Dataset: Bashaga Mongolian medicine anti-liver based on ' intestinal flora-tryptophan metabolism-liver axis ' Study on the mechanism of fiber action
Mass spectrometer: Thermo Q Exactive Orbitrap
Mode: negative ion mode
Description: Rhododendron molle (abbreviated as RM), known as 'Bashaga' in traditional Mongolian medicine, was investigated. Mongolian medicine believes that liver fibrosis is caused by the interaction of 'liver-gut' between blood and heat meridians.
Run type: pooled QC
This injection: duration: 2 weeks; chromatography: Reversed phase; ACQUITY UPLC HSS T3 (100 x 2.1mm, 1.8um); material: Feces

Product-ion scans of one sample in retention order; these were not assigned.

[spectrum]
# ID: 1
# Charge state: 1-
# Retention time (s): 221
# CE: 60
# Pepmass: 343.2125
Ion m/z & Abund \\
58.0379 & 486 \\
79.9559 & 976 \\
80.9636 & 999 \\
82.9047 & 526 \\
84.0204 & 559 \\
214.2066 & 564 \\
236.2753 & 635 \\

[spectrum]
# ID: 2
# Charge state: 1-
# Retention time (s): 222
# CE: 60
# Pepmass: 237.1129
Ion m/z & Abund \\
63.9761 & 150 \\
79.9559 & 999 \\
81.0327 & 157 \\
84.9954 & 166 \\
90.9661 & 156 \\
154.8190 & 154 \\

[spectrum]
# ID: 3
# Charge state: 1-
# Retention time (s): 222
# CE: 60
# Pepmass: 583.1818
Ion m/z & Abund \\
59.0123 & 115 \\
59.0450 & 91 \\
61.9870 & 999 \\
79.9558 & 127 \\
80.9635 & 128 \\
96.9585 & 407 \\
108.0204 & 114 \\
113.0192 & 89 \\
121.0286 & 128 \\
135.0437 & 205 \\
176.0871 & 104 \\
255.1881 & 138 \\

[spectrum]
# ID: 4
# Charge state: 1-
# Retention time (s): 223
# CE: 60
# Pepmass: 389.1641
Ion m/z & Abund \\
61.9868 & 47 \\
79.9558 & 173 \\
80.9637 & 999 \\
135.0436 & 42 \\
288.3079 & 40 \\
339.3652 & 44 \\

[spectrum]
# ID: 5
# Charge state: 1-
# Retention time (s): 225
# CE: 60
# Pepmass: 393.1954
Ion m/z & Abund \\
57.0330 & 28 \\
61.9868 & 35 \\
65.9600 & 22 \\
79.9559 & 999 \\
80.9636 & 109 \\
153.0617 & 23 \\
169.0405 & 23 \\
219.2530 & 23 \\
267.8985 & 24 \\

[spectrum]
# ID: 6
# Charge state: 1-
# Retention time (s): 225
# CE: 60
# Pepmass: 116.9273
Ion m/z & Abund \\
99.9244 & 999 \\
100.9243 & 99 \\
116.9271 & 206 \\

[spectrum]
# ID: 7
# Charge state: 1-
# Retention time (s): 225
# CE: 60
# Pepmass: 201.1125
Ion m/z & Abund \\
57.0329 & 526 \\
85.0642 & 737 \\
139.1118 & 999 \\
153.9254 & 605 \\

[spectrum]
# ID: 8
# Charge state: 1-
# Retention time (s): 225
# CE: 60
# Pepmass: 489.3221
Ion m/z & Abund \\
61.9870 & 678 \\
79.9558 & 999 \\
125.8660 & 553 \\
287.1498 & 586 \\
393.2084 & 602 \\

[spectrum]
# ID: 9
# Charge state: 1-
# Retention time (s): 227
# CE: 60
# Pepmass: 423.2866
Ion m/z & Abund \\
57.0332 & 674 \\
61.9870 & 512 \\
66.9150 & 491 \\
80.9636 & 876 \\
95.0488 & 999 \\
96.9283 & 562 \\
172.1015 & 506 \\
267.8332 & 602 \\

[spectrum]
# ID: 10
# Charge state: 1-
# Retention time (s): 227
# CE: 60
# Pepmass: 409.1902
Ion m/z & Abund \\
61.9869 & 120 \\
66.0463 & 24 \\
79.9559 & 304 \\
80.9637 & 999 \\
121.0251 & 32 \\

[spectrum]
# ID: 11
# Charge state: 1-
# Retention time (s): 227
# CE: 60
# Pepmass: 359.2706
Ion m/z & Abund \\
61.9870 & 484 \\
62.0880 & 245 \\
79.9560 & 285 \\
93.0332 & 659 \\
95.0247 & 304 \\
95.0486 & 999 \\
187.1194 & 244 \\

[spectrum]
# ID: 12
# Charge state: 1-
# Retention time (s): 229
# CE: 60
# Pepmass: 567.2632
Ion m/z & Abund \\
59.0124 & 79 \\
61.9869 & 139 \\
79.9558 & 441 \\
95.9507 & 103 \\
96.9587 & 999 \\
112.9034 & 73 \\
215.8193 & 78 \\
216.9861 & 77 \\
329.2910 & 68 \\

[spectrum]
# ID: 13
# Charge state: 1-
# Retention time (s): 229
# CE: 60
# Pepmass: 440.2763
Ion m/z & Abund \\
61.9869 & 999 \\
80.9077 & 41 \\
83.9852 & 42 \\
226.0739 & 39 \\
349.9220 & 49 \\
414.4852 & 40 \\

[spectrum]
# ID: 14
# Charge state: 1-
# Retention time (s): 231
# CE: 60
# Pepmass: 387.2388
Ion m/z & Abund \\
69.7745 & 247 \\
79.9557 & 999 \\
92.3423 & 885 \\
312.7556 & 265 \\

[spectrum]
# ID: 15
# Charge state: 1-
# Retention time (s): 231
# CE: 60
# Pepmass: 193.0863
Ion m/z & Abund \\
61.9869 & 279 \\
67.5967 & 184 \\
77.3517 & 183 \\
92.3386 & 191 \\
92.3441 & 703 \\
99.6717 & 191 \\
101.9233 & 999 \\
102.1843 & 180 \\
126.7100 & 193 \\

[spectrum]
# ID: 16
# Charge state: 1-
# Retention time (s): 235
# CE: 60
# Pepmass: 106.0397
Ion m/z & Abund \\
62.0239 & 379 \\
63.5776 & 424 \\
67.1201 & 433 \\
72.1600 & 427 \\
87.9239 & 500 \\
92.3413 & 999 \\
103.9187 & 486 \\

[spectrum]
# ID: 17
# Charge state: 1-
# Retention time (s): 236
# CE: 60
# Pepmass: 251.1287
Ion m/z & Abund \\
50.8980 & 225 \\
82.4434 & 181 \\
92.3441 & 999 \\
93.2745 & 225 \\
105.7952 & 196 \\
162.8811 & 206 \\
207.3614 & 195 \\

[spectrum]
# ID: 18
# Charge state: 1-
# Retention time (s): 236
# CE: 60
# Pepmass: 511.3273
Ion m/z & Abund \\
54.9877 & 379 \\
61.9869 & 999 \\
79.9558 & 543 \\
80.9640 & 700 \\
241.0513 & 524 \\
265.9843 & 530 \\
435.1738 & 577 \\
456.3413 & 539 \\

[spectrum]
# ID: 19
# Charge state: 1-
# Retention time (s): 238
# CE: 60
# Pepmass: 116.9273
Ion m/z & Abund \\
92.3438 & 44 \\
99.9244 & 999 \\
100.9244 & 92 \\
116.9272 & 120 \\

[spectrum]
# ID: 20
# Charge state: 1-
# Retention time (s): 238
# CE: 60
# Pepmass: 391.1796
Ion m/z & Abund \\
61.9338 & 26 \\
61.9870 & 46 \\
78.9575 & 169 \\
79.9559 & 427 \\
80.9637 & 999 \\
82.9596 & 40 \\
102.9955 & 31 \\
154.9995 & 36 \\

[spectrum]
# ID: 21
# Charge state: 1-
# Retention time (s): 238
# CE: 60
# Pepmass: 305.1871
Ion m/z & Abund \\
59.0122 & 999 \\
92.9925 & 248 \\
96.9585 & 360 \\
228.1546 & 250 \\
282.0316 & 312 \\

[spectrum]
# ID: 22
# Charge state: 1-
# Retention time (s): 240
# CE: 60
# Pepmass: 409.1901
Ion m/z & Abund \\
79.9560 & 386 \\
80.9637 & 999 \\
96.9586 & 281 \\
175.1837 & 32 \\
255.0709 & 27 \\

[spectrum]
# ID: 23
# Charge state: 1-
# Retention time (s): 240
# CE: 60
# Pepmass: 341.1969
Ion m/z & Abund \\
51.5029 & 698 \\
146.5386 & 999 \\
179.4895 & 892 \\
218.6392 & 963 \\
299.5095 & 919 \\

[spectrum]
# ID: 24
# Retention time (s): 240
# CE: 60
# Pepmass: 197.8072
Ion m/z & Abund \\
61.9868 & 527 \\
105.0564 & 96 \\
126.9377 & 104 \\
138.1024 & 80 \\
140.9582 & 78 \\
160.8413 & 390 \\
162.8383 & 999 \\
167.2045 & 84 \\
186.7846 & 88 \\

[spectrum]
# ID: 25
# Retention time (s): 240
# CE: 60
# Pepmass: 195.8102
Ion m/z & Abund \\
61.9869 & 229 \\
103.9188 & 999 \\
160.8413 & 127 \\

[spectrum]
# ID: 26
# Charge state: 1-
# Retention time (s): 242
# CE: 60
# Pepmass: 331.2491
Ion m/z & Abund \\
122.8296 & 868 \\
127.1108 & 930 \\
272.0467 & 999 \\
313.0891 & 905 \\
331.2478 & 969 \\

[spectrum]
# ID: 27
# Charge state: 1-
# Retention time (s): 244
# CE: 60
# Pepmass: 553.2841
Ion m/z & Abund \\
53.0095 & 58 \\
59.0122 & 70 \\
61.9868 & 110 \\
79.9558 & 467 \\
95.9507 & 308 \\
96.9587 & 999 \\
110.9745 & 51 \\
185.1777 & 56 \\
186.8292 & 58 \\
196.1976 & 53 \\
350.8454 & 67 \\

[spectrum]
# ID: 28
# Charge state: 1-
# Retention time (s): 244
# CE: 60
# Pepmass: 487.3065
Ion m/z & Abund \\
61.9868 & 259 \\
79.9560 & 229 \\
80.9637 & 173 \\
96.9586 & 999 \\
97.9901 & 171 \\
316.8301 & 228 \\
372.9344 & 198 \\
417.0310 & 203 \\
417.8877 & 248 \\
418.2788 & 192 \\

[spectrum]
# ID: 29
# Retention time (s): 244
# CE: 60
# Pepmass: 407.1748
Ion m/z & Abund \\
57.0332 & 23 \\
79.9561 & 54 \\
80.9637 & 999 \\
96.9585 & 20 \\
109.0644 & 27 \\
345.2794 & 22 \\

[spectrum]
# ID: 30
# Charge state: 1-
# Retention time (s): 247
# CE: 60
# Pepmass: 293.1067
Ion m/z & Abund \\
67.0836 & 58 \\
75.1012 & 50 \\
79.9558 & 240 \\
96.9587 & 999 \\

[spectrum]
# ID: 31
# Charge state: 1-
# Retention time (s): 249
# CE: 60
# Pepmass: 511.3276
Ion m/z & Abund \\
61.9868 & 778 \\
96.9585 & 999 \\
217.8538 & 839 \\
346.9974 & 731 \\
352.2431 & 734 \\
461.0775 & 831 \\
474.7742 & 819 \\

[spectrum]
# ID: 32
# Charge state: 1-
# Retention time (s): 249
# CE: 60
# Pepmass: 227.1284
Ion m/z & Abund \\
61.9869 & 850 \\
79.9561 & 880 \\
125.9852 & 835 \\
126.9043 & 999 \\

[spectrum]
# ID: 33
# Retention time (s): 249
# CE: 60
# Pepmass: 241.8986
Ion m/z & Abund \\
61.9869 & 215 \\
103.9189 & 999 \\

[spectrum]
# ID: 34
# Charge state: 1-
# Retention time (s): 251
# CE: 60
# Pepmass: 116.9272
Ion m/z & Abund \\
92.3439 & 21 \\
99.9244 & 999 \\
100.9245 & 85 \\
116.9271 & 130 \\

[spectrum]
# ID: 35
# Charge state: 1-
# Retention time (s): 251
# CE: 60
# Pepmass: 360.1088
Ion m/z & Abund \\
61.9869 & 999 \\

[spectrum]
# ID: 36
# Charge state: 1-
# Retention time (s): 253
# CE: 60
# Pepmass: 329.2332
Ion m/z & Abund \\
51.9913 & 188 \\
54.0839 & 200 \\
79.9557 & 999 \\
94.0432 & 209 \\
260.9577 & 219 \\

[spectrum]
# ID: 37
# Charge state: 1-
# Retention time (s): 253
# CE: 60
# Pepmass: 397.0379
Ion m/z & Abund \\
96.9585 & 201 \\
105.0078 & 151 \\
107.0488 & 999 \\
109.0693 & 136 \\
121.0285 & 165 \\
335.2064 & 157 \\

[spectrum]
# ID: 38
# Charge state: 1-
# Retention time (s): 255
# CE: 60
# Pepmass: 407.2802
Ion m/z & Abund \\
56.8896 & 76 \\
79.9556 & 123 \\
80.9637 & 999 \\
96.9585 & 118 \\
124.9373 & 90 \\
407.2786 & 117 \\

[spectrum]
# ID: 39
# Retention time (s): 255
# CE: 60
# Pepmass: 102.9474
Ion m/z & Abund \\
75.8556 & 825 \\
81.6356 & 999 \\
99.1633 & 879 \\

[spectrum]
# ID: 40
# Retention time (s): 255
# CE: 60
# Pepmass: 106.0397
Ion m/z & Abund \\
65.0129 & 999 \\
65.9980 & 540 \\
75.9679 & 650 \\
84.9847 & 622 \\
97.0489 & 705 \\

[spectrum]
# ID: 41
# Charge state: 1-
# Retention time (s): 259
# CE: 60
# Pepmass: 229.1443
Ion m/z & Abund \\
50.2646 & 499 \\
52.2108 & 437 \\
64.7768 & 581 \\
92.3390 & 647 \\
92.3440 & 999 \\
128.1463 & 541 \\
131.6357 & 556 \\

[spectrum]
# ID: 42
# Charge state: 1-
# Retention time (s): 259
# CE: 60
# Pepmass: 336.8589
Ion m/z & Abund \\
54.7515 & 472 \\
60.3773 & 411 \\
61.7095 & 514 \\
63.2310 & 441 \\
65.7293 & 554 \\
68.0118 & 508 \\
90.9227 & 489 \\
92.3440 & 999 \\
115.5941 & 573 \\
121.8656 & 541 \\

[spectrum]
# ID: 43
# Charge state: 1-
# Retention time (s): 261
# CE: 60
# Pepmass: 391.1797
Ion m/z & Abund \\
61.0672 & 82 \\
79.9560 & 151 \\
80.9638 & 999 \\
89.9788 & 77 \\
112.9818 & 78 \\
219.1982 & 94 \\

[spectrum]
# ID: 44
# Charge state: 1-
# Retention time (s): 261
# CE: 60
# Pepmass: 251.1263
Ion m/z & Abund \\
50.4413 & 177 \\
54.8119 & 163 \\
55.9126 & 177 \\
56.9559 & 175 \\
60.1436 & 165 \\
61.6390 & 178 \\
82.1390 & 201 \\
83.3741 & 192 \\
92.3413 & 350 \\
183.1381 & 999 \\

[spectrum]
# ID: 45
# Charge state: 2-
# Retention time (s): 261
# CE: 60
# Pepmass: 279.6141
Ion m/z & Abund \\
53.8846 & 42 \\
55.3854 & 37 \\
79.9559 & 597 \\
80.9636 & 68 \\
92.3396 & 181 \\
92.3458 & 80 \\
96.9586 & 999 \\
122.4123 & 49 \\
126.9033 & 79 \\
134.6606 & 36 \\
215.8807 & 42 \\
433.3173 & 41 \\
434.0938 & 46 \\
460.8043 & 44 \\

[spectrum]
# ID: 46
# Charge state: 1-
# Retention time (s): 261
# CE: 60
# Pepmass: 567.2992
Ion m/z & Abund \\
79.9559 & 448 \\
95.9507 & 129 \\
96.9589 & 999 \\
349.7575 & 135 \\
440.5392 & 105 \\
486.8980 & 107 \\
520.8738 & 167 \\

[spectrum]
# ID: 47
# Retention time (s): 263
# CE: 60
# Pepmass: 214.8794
Ion m/z & Abund \\
61.9870 & 581 \\
122.8929 & 999 \\
144.0079 & 68 \\

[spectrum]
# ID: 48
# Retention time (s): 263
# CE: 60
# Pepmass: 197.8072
Ion m/z & Abund \\
61.9868 & 179 \\
78.8891 & 37 \\
104.9195 & 43 \\
160.8413 & 350 \\
162.8381 & 999 \\

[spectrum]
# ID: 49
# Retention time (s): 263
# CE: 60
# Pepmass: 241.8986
Ion m/z & Abund \\
61.9869 & 180 \\
103.9188 & 999 \\

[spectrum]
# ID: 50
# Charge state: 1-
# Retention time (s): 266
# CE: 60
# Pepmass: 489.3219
Ion m/z & Abund \\
54.7375 & 162 \\
67.1775 & 168 \\
71.7949 & 170 \\
83.0487 & 431 \\
90.1402 & 200 \\
92.3430 & 999 \\
111.5183 & 196 \\
140.4249 & 164 \\
167.0416 & 204 \\
236.5198 & 166 \\
328.3574 & 220 \\

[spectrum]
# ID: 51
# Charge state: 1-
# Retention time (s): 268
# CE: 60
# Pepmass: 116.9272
Ion m/z & Abund \\
92.3449 & 71 \\
99.9244 & 999 \\
100.9244 & 88 \\
116.9273 & 97 \\
